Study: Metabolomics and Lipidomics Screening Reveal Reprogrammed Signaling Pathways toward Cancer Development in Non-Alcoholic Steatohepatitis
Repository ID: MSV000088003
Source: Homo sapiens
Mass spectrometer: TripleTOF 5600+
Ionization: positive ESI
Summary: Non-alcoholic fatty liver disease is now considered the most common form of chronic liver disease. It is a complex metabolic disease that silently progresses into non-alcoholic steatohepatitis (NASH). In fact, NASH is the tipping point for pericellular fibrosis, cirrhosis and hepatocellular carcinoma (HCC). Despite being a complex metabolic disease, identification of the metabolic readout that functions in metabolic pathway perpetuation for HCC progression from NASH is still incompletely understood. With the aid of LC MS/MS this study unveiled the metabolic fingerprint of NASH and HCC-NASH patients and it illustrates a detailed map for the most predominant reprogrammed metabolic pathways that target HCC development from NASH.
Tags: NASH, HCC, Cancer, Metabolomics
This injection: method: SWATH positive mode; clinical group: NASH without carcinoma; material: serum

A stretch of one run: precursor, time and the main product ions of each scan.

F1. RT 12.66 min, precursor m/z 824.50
70.065[42],
86.096[68],
120.081[100],
129.104[70],
130.063[36],
159.093[97],
217.085[42],
684.371[37],
762.902[63],
763.398[40],
804.340[80],
804.463[52],
805.414[62],
805.539[49],
806.628[73],
807.297[38],
807.443[46],
807.829[34],
810.147[34],
810.893[37],
811.568[36],
813.428[45],
814.441[34],
815.449[40],
822.449[39]

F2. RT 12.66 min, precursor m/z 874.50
86.097[47],
120.082[66],
129.104[60],
159.094[57],
683.863[38],
762.905[36],
836.432[36],
850.515[37],
850.987[35],
851.910[72],
853.071[57],
853.169[69],
854.273[53],
854.430[100],
854.591[38],
854.978[38],
855.191[33],
855.551[70],
855.658[96],
856.124[43],
856.767[44],
856.928[38],
858.010[69],
858.451[33],
859.325[39],
859.461[57],
864.251[46],
874.492[34]

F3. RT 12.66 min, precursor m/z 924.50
129.104[30],
159.092[35],
906.721[49],
906.863[35],
907.924[71],
908.069[100],
908.227[43],
908.708[40],
908.991[28],
909.242[35],
909.352[81],
909.468[99],
910.062[33],
910.326[31],
910.537[43],
910.609[32],
910.710[47],
910.817[34],
911.439[41],
911.862[39],
912.028[43],
912.132[30],
912.310[27],
913.248[34],
913.527[27],
913.677[34],
914.700[48],
915.306[34]

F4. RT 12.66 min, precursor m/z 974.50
863.740[19],
934.515[15],
954.606[18],
958.225[18],
959.665[16],
967.731[15],
968.977[23],
969.234[28],
969.383[25],
970.159[26],
970.554[82],
970.682[88],
970.879[16],
971.014[18],
971.243[29],
971.505[22],
971.786[19],
972.001[100],
972.106[28],
972.227[40],
972.659[20],
972.786[19],
972.854[19],
972.947[15]

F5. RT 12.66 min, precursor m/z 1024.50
1003.800[22],
1003.949[15],
1004.289[15],
1005.071[29],
1005.206[44],
1005.296[41],
1005.465[21],
1006.522[35],
1006.641[41],
1006.750[100],
1007.435[20],
1007.847[16],
1008.014[15],
1008.202[66],
1008.420[30],
1008.756[23],
1008.983[15],
1009.076[16],
1009.321[18],
1009.537[23],
1009.668[23],
1010.569[20],
1010.735[21],
1010.979[28],
1011.181[23],
1011.917[18],
1012.632[21],
1013.878[21]

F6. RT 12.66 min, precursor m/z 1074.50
1042.320[75],
1043.936[72],
1049.883[51],
1051.214[60],
1051.485[100],
1052.850[51],
1054.629[63],
1057.200[54],
1058.808[52],
1066.524[50]

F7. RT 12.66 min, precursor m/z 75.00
51.024[6],
53.001[10],
53.038[7],
54.000[4],
58.064[7],
59.048[100],
59.069[2],
60.046[11],
60.080[13],
61.034[21],
65.036[5],
69.043[19],
70.062[4],
72.081[3]

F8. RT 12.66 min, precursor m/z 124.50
51.025[15],
53.039[17],
56.049[15],
58.031[12],
58.066[92],
59.049[82],
62.930[16],
65.040[57],
72.081[30],
73.067[23],
77.039[29],
79.057[10],
80.048[23],
84.046[13],
84.964[10],
91.057[19],
93.034[11],
93.065[24],
103.054[19],
106.064[28],
107.079[26],
108.077[21],
109.011[21],
114.093[15],
115.049[19],
118.088[100],
119.074[12],
122.098[25]

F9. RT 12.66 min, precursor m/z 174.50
65.040[28],
67.054[20],
77.039[34],
84.959[28],
91.056[30],
93.062[32],
105.048[26],
114.964[29],
115.052[31],
120.085[26],
129.066[31],
133.068[54],
135.046[61],
139.041[100],
145.067[42],
149.023[75],
152.050[38],
153.060[37],
155.154[21],
157.095[35],
158.094[28],
161.090[42],
162.114[20],
163.042[34],
163.077[53],
164.078[37],
171.149[22],
172.121[28]

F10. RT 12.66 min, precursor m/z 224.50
71.050[3],
121.029[3],
135.045[3],
139.040[9],
149.025[3],
152.049[3],
153.056[8],
163.077[11],
181.087[100],
182.091[48],
183.092[3],
205.160[3]

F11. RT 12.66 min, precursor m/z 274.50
57.069[3],
107.081[2],
121.027[4],
149.022[100],
150.023[8],
163.073[3],
181.085[48],
182.090[6],
203.140[3],
205.085[6],
217.100[4],
219.174[20],
220.175[3],
223.095[26],
224.099[5],
239.154[2],
257.160[3],
259.224[2],
263.086[11],
264.090[3],
270.274[4]

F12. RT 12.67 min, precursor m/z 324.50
85.027[17],
197.107[19],
210.122[18],
212.127[20],
225.098[23],
228.097[24],
229.103[26],
255.167[18],
293.090[25],
297.118[17],
299.137[100],
300.134[49],
301.043[30],
301.151[40],
305.155[26],
309.224[31],
311.107[19],
314.146[19],
314.224[26],
315.135[76],
315.226[17],
316.247[30],
317.021[26],
317.134[18],
317.236[20],
318.113[18],
320.295[45],
321.303[28]

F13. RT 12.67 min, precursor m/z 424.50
133.102[4],
147.117[4],
158.082[4],
159.117[4],
161.136[4],
175.148[5],
185.130[4],
199.150[4],
201.165[8],
212.125[4],
213.168[4],
215.182[4],
241.196[4],
319.243[8],
321.258[13],
337.257[11],
339.006[4],
339.266[23],
340.278[4],
381.315[4],
401.112[4],
412.283[42],
412.934[4],
413.293[17],
414.300[100],
415.224[5],
415.299[35],
416.306[6]

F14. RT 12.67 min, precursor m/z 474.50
158.083[8],
281.054[8],
319.240[13],
337.251[33],
338.257[9],
339.269[15],
340.272[7],
341.016[17],
369.123[8],
412.285[100],
413.287[33],
414.299[85],
415.301[28],
429.084[9],
430.090[8],
430.295[57],
431.295[19],
432.308[30],
433.311[8],
445.125[16],
448.304[34],
449.315[8],
450.316[15],
466.317[61],
467.322[22],
470.294[8],
471.206[8],
472.304[31]

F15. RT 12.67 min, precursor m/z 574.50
133.086[35],
177.106[32],
317.018[75],
325.221[72],
339.005[42],
354.973[100],
355.265[49],
357.282[60],
370.119[31],
373.217[79],
517.242[53],
526.223[66],
553.266[46],
554.258[45],
556.262[33],
557.272[70],
558.259[54],
558.344[39],
559.158[48],
560.344[33],
560.439[36],
561.241[36],
563.209[34],
564.360[40],
567.264[60],
569.160[38],
569.291[57],
571.260[33]

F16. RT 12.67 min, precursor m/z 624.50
221.083[19],
355.070[49],
381.317[92],
382.319[28],
399.325[100],
400.330[33],
401.307[18],
414.295[46],
415.308[24],
417.334[62],
418.335[25],
432.308[54],
433.317[28],
450.314[51],
453.353[27],
557.347[32],
575.349[28],
576.355[19],
577.344[18],
593.364[24],
601.268[24],
605.212[27],
610.184[67],
611.182[37],
611.368[23],
612.179[28],
619.350[56],
620.358[29]

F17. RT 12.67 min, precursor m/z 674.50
299.141[7],
414.298[6],
429.164[8],
475.336[9],
488.280[6],
491.311[18],
651.305[8],
651.360[22],
652.379[8],
653.314[9],
654.333[9],
655.334[6],
657.301[9],
658.248[6],
658.310[6],
660.389[6],
661.299[16],
662.306[6],
663.276[8],
664.311[41],
665.273[13],
665.328[14],
666.323[13],
667.346[100],
668.343[45],
669.220[8],
669.351[18],
670.361[15]

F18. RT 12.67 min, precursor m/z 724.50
120.082[34],
129.103[30],
159.092[27],
472.305[27],
488.278[55],
499.107[56],
655.354[24],
675.361[24],
698.833[23],
701.376[32],
702.255[32],
703.206[97],
703.362[23],
704.198[28],
704.246[24],
705.191[28],
705.301[86],
706.322[45],
707.315[49],
710.251[32],
710.391[25],
714.322[25],
717.364[44],
719.227[100],
720.237[59],
720.388[23],
721.205[54],
722.222[24]

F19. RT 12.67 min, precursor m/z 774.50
70.065[50],
86.096[78],
120.080[100],
129.101[82],
130.065[38],
159.091[98],
526.236[36],
714.349[35],
744.935[36],
755.398[36],
758.232[39],
759.235[41],
759.905[35],
762.019[37],
762.132[39],
762.267[39],
762.468[57],
762.892[51],
763.394[96],
763.900[53],
764.343[45],
765.385[58],
766.453[35],
768.697[36],
769.060[51],
771.398[40]

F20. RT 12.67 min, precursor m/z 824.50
86.096[62],
120.081[93],
129.102[90],
159.091[100],
245.078[41],
683.865[60],
762.903[80],
763.393[74],
783.410[51],
797.418[44],
804.273[56],
804.436[75],
805.383[44],
806.889[42],
807.809[42],
809.073[54],
809.333[55],
810.438[49],
811.214[42],
811.385[54],
811.929[46],
813.431[55],
813.697[47],
818.222[43],
818.457[43]

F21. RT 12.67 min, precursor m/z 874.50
86.095[50],
120.079[64],
129.102[60],
159.092[63],
217.082[42],
762.905[51],
763.408[51],
851.815[72],
851.950[40],
852.469[43],
852.779[42],
853.040[42],
853.159[72],
853.469[45],
854.264[93],
854.408[100],
854.869[42],
855.516[80],
855.668[89],
856.181[46],
856.979[65],
858.060[64],
858.506[40],
859.450[63],
859.708[42],
861.119[39],
861.959[41],
864.240[40]

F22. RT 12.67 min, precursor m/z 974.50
965.199[12],
968.536[15],
968.935[13],
969.032[15],
969.097[13],
969.220[16],
969.365[15],
969.531[13],
969.942[15],
970.536[84],
970.719[100],
971.303[15],
971.454[32],
971.610[13],
971.704[14],
971.854[18],
971.919[25],
972.043[100],
972.168[24],
972.245[20],
972.405[15],
972.672[17],
972.846[15],
974.492[14]

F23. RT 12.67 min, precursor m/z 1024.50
1002.902[16],
1003.710[27],
1003.860[30],
1005.188[83],
1005.343[27],
1005.459[23],
1006.123[22],
1006.269[18],
1006.450[24],
1006.572[24],
1006.739[100],
1006.864[18],
1007.930[17],
1008.042[22],
1008.168[49],
1008.298[29],
1008.724[17],
1008.994[24],
1009.619[60],
1009.778[36],
1010.374[22],
1010.848[18],
1011.031[25],
1011.170[20],
1011.529[16],
1011.666[16],
1012.440[34],
1016.783[17]

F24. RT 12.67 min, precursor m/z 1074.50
1050.664[59],
1050.820[92],
1051.518[100],
1053.872[79],
1054.504[78],
1057.682[59],
1066.039[59]

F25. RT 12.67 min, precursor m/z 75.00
53.001[20],
53.038[7],
56.047[5],
59.048[100],
60.048[12],
60.078[4],
61.030[12],
61.041[5],
65.036[9],
69.041[11],
70.060[3],
72.082[14]

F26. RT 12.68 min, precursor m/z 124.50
53.038[9],
55.055[13],
58.031[10],
58.066[71],
59.050[56],
59.073[22],
60.052[8],
61.032[10],
65.038[26],
69.069[10],
70.065[11],
72.081[19],
73.066[11],
77.039[12],
79.053[20],
84.961[9],
91.056[18],
100.075[13],
108.066[24],
109.104[14],
115.056[8],
117.078[13],
118.087[100],
119.090[8],
120.084[15],
121.028[45],
121.092[15],
122.096[22]

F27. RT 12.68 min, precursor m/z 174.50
67.053[40],
73.065[24],
84.960[28],
93.069[26],
107.052[28],
109.065[38],
115.057[32],
120.084[29],
121.027[34],
127.035[25],
133.065[39],
135.043[79],
135.081[43],
135.115[23],
139.040[67],
142.072[26],
149.025[88],
152.047[36],
153.054[87],
156.090[28],
158.154[28],
160.088[27],
161.094[26],
162.105[28],
163.039[29],
163.076[100],
164.081[36],
170.096[38]

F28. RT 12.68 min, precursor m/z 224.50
71.049[2],
121.028[4],
135.043[4],
139.038[9],
149.022[3],
152.047[3],
153.053[7],
163.075[10],
181.086[100],
182.089[17],
183.091[2],
205.160[2]

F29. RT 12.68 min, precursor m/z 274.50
57.070[2],
121.027[3],
143.032[3],
149.023[100],
150.027[10],
161.095[2],
163.073[5],
181.086[56],
182.088[6],
185.079[3],
195.100[3],
203.143[4],
205.086[5],
209.115[2],
217.107[3],
219.108[2],
219.172[14],
220.176[2],
223.097[24],
224.101[5],
225.104[2],
239.123[2],
253.188[2],
257.160[3],
263.089[11],
264.046[3],
266.167[2],
270.280[2]

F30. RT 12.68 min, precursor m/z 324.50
112.895[15],
173.102[20],
180.103[24],
197.923[23],
200.120[23],
201.109[23],
211.140[18],
228.117[17],
243.111[17],
243.152[25],
269.126[20],
271.106[20],
293.176[39],
296.135[16],
297.110[45],
299.139[100],
300.150[23],
301.137[32],
301.286[19],
307.242[22],
314.229[28],
315.134[77],
316.135[22],
316.249[40],
317.014[19],
317.112[16],
317.244[17],
320.294[43]

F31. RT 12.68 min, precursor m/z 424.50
133.101[4],
158.081[5],
175.146[5],
177.126[3],
185.122[3],
189.162[3],
199.149[4],
201.164[6],
211.150[4],
213.166[4],
215.180[7],
221.084[4],
229.160[3],
296.099[4],
319.242[4],
321.259[8],
337.254[10],
338.262[3],
339.269[15],
340.272[6],
409.205[5],
410.163[4],
412.287[26],
413.290[8],
414.301[100],
415.305[23],
416.304[5],
419.201[3]

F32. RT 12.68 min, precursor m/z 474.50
147.066[7],
158.082[8],
209.131[8],
319.244[15],
337.253[40],
338.259[12],
339.271[10],
341.021[24],
342.022[7],
369.125[11],
412.286[100],
413.290[24],
414.299[57],
415.303[22],
429.091[13],
430.100[9],
430.298[48],
431.298[15],
432.309[16],
445.118[16],
446.117[8],
447.121[7],
448.306[25],
451.323[7],
466.317[49],
467.320[19],
471.192[16],
472.301[50]

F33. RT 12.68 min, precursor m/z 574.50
317.023[61],
325.220[55],
339.003[74],
354.981[54],
357.279[35],
373.220[55],
381.317[41],
517.244[54],
526.245[58],
552.231[61],
553.246[59],
554.307[50],
555.255[37],
555.313[37],
556.333[37],
557.257[100],
557.372[45],
558.343[34],
559.243[41],
559.333[91],
560.358[34],
561.293[47],
564.363[38],
564.422[33],
569.152[60],
569.287[83],
570.311[33],
571.275[51]

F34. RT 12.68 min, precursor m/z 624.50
355.069[61],
356.071[26],
371.197[44],
381.314[100],
382.322[29],
399.325[91],
400.327[32],
401.308[24],
414.295[54],
415.303[25],
417.336[57],
431.180[27],
432.305[63],
450.321[41],
453.355[40],
557.345[32],
575.351[31],
603.279[23],
605.217[25],
610.180[83],
611.181[47],
611.379[30],
612.182[36],
613.185[30],
613.348[25],
618.384[41],
619.350[83],
620.356[40]

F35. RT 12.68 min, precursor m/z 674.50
299.142[5],
355.069[5],
414.295[6],
429.170[6],
469.131[5],
475.337[6],
491.314[12],
492.323[6],
529.204[5],
651.317[9],
651.368[13],
652.376[12],
653.297[7],
654.217[5],
657.239[6],
657.299[9],
658.304[6],
659.271[5],
661.287[27],
662.285[9],
663.295[8],
664.315[42],
665.322[33],
666.325[14],
667.347[100],
668.346[37],
669.342[21],
670.364[16]

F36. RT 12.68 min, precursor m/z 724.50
70.065[21],
86.097[22],
120.081[32],
129.104[25],
159.090[39],
488.286[26],
489.293[18],
499.113[40],
500.119[24],
526.231[23],
648.321[19],
687.214[23],
702.253[20],
702.762[22],
703.202[100],
704.187[17],
705.209[21],
705.294[68],
706.182[18],
706.321[29],
708.287[35],
717.333[21],
718.406[21],
719.232[92],
720.233[39],
721.214[47],
722.214[29],
722.421[18]

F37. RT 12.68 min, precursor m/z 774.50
70.064[57],
86.095[73],
120.080[100],
129.101[89],
130.064[35],
159.093[100],
217.081[50],
648.336[44],
655.342[39],
719.391[50],
747.728[36],
750.914[39],
755.420[37],
758.563[37],
759.220[36],
760.225[46],
761.373[37],
762.897[62],
763.391[44],
763.911[46],
764.930[36],
765.152[35],
767.409[40],
769.662[35]

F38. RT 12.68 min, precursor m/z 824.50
70.064[36],
86.095[58],
120.079[86],
129.101[64],
130.061[29],
159.091[100],
217.082[40],
762.903[45],
763.392[35],
763.911[29],
783.426[36],
804.404[46],
804.510[31],
805.343[40],
805.482[61],
805.719[36],
806.598[40],
806.822[46],
807.418[41],
810.427[32],
814.428[37],
817.422[32],
820.456[32],
821.435[29],
822.434[32]

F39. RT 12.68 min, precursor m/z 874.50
86.095[54],
120.079[77],
129.101[79],
159.091[64],
763.400[73],
785.435[48],
851.801[59],
852.393[47],
853.032[69],
853.132[50],
853.332[48],
853.775[65],
854.319[93],
854.475[94],
854.618[46],
855.404[46],
855.480[100],
855.683[49],
855.869[64],
856.435[59],
856.681[58],
856.840[97],
857.013[63],
859.242[44],
859.450[80],
859.778[44],
864.000[61],
871.459[49]

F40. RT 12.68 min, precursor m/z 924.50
120.079[25],
129.100[24],
159.090[25],
863.991[26],
906.455[29],
908.045[100],
908.124[48],
908.262[28],
908.686[26],
909.133[26],
909.256[66],
909.372[94],
909.501[39],
910.266[26],
910.447[41],
910.551[29],
910.630[47],
910.748[65],
911.170[30],
911.983[57],
912.088[58],
912.279[29],
912.539[30],
914.393[25],
914.628[33],
914.720[27],
914.973[28],
916.506[50]

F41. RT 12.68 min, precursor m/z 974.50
943.353[10],
955.466[8],
955.992[9],
962.810[8],
963.409[8],
966.614[8],
968.985[11],
969.204[25],
969.374[11],
969.875[8],
970.210[9],
970.410[15],
970.493[21],
970.623[61],
970.779[22],
970.950[13],
971.119[14],
971.339[14],
971.446[10],
971.552[14],
971.783[12],
971.893[9],
972.064[100],
972.342[9],
972.444[10],
972.718[9],
972.938[9]

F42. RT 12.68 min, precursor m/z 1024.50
1003.745[17],
1005.141[28],
1005.239[11],
1005.322[11],
1005.398[11],
1005.531[8],
1005.645[10],
1006.175[12],
1006.665[100],
1007.354[12],
1007.598[11],
1008.046[16],
1008.239[46],
1008.345[10],
1008.428[9],
1008.810[8],
1009.178[9],
1009.538[20],
1009.769[11],
1010.975[8],
1011.099[14],
1011.216[11],
1011.786[12],
1012.538[10],
1012.871[9],
1013.897[9],
1014.160[11],
1016.845[9]

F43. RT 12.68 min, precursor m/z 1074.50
1043.959[92],
1047.256[69],
1051.456[73],
1052.067[68],
1052.261[86],
1052.518[80],
1052.831[77],
1053.076[100],
1056.001[94],
1066.361[88],
1069.432[68]

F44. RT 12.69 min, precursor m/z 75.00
53.003[16],
53.036[3],
55.054[3],
56.046[3],
58.027[3],
59.049[100],
60.048[12],
60.081[4],
61.032[12],
68.048[3],
69.044[20],
72.044[7],
72.081[3]

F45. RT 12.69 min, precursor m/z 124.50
55.056[11],
57.069[12],
58.066[47],
59.050[100],
59.073[20],
65.039[57],
69.071[16],
70.066[17],
72.083[34],
73.063[11],
77.041[41],
79.054[15],
80.053[9],
84.961[17],
91.055[27],
92.048[27],
93.036[11],
93.061[18],
106.076[14],
109.011[13],
109.099[16],
114.089[10],
115.045[17],
118.087[92],
120.052[9],
121.030[39],
121.094[17],
122.095[16]

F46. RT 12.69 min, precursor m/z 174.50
55.054[24],
71.047[36],
77.036[26],
79.054[33],
84.958[26],
91.051[32],
92.055[39],
93.059[29],
94.064[32],
105.068[24],
117.063[38],
121.026[34],
127.051[26],
132.069[30],
133.071[21],
135.044[49],
135.082[45],
139.035[98],
147.072[31],
149.024[71],
150.024[40],
152.050[60],
153.053[100],
157.097[40],
158.094[30],
162.110[52],
163.073[80],
170.099[26]

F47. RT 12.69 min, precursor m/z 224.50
71.048[3],
121.028[3],
135.044[3],
139.038[8],
149.022[3],
152.046[2],
153.052[7],
163.074[11],
181.084[100],
182.088[18],
183.088[2],
205.158[2]

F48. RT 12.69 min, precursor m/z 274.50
57.069[3],
95.084[3],
121.027[3],
129.017[2],
133.099[2],
137.131[3],
143.033[3],
149.023[100],
150.025[13],
163.075[5],
181.087[50],
182.093[6],
183.098[3],
185.082[4],
196.169[2],
203.138[3],
205.088[7],
207.129[2],
212.127[2],
219.174[27],
223.097[27],
224.098[4],
241.106[4],
257.159[4],
258.111[4],
263.088[12],
264.048[9],
270.281[2]

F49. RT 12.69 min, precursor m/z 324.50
85.028[24],
133.099[28],
211.108[20],
212.098[27],
214.116[21],
223.095[24],
225.094[20],
269.128[37],
283.134[22],
285.181[31],
293.089[19],
293.176[30],
299.139[100],
300.138[35],
301.045[26],
301.143[39],
303.173[30],
304.175[22],
307.135[18],
311.105[26],
314.153[20],
315.087[23],
315.138[97],
315.242[18],
316.247[40],
317.022[44],
317.118[21],
320.295[33]

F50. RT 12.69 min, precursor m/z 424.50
133.098[4],
158.080[6],
161.132[4],
175.147[5],
185.120[7],
201.165[6],
215.181[4],
221.083[5],
254.197[4],
297.097[5],
319.244[6],
321.259[10],
332.220[4],
337.251[13],
339.000[4],
339.267[18],
340.272[5],
399.324[4],
409.200[5],
412.280[30],
413.294[14],
414.107[5],
414.301[100],
415.245[4],
415.303[22],
416.309[4],
417.191[4],
419.246[5]

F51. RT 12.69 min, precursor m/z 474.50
147.064[10],
319.240[14],
337.246[34],
338.257[10],
339.265[13],
341.017[28],
342.018[12],
412.281[100],
413.285[39],
414.298[77],
415.301[39],
429.086[16],
430.293[59],
431.294[19],
432.306[27],
433.309[9],
445.117[27],
446.122[11],
447.119[11],
448.305[19],
449.306[13],
450.313[19],
451.322[13],
466.314[72],
467.202[10],
467.313[23],
471.191[21],
472.301[50]
